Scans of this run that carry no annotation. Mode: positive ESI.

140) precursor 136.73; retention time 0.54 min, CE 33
88.79/52, 89.81/80, 93.02/295, 94.95/51, 107.77/102, 108.99/172, 116.96/79, 117.98/861, 118.98/278, 136.94/999

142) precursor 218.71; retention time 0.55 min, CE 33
200.82/999, 218.88/471

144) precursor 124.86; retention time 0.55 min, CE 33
78.93/28, 80.91/57, 83.04/38, 84.99/88, 92.79/77, 95.99/25, 96.92/113, 105.81/74, 106.84/764, 124.98/999

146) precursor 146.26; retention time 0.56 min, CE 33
71.85/472, 74.88/257, 111.92/132, 115.00/104, 129.02/999, 146.01/39

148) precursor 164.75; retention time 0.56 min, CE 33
105.87/46, 106.98/118, 117.88/54, 120.96/51, 130.93/131, 131.90/285, 133.01/421, 146.07/265, 146.88/999, 164.89/129

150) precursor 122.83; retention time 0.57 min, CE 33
104.38/97, 105.00/999, 122.98/61

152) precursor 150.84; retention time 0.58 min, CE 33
132.77/999, 150.89/75

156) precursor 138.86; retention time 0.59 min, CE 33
68.91/39, 92.71/82, 110.95/33, 119.92/257, 120.88/999, 129.63/115, 139.02/240

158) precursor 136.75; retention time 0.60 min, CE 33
89.53/121, 92.99/278, 94.89/144, 99.91/78, 107.92/84, 109.03/148, 116.89/76, 117.96/999, 119.02/862, 136.91/798

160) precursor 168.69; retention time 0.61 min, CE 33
122.78/999, 140.99/31

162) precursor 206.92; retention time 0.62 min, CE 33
122.82/999

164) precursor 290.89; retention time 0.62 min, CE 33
206.89/999

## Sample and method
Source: Nicotiana tabacum
This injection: strain: White Burley; material: leaf; method: LC-MS positive ion mode, Thermo LTQ
Study: M-CMV infected Nicotiana tabacum
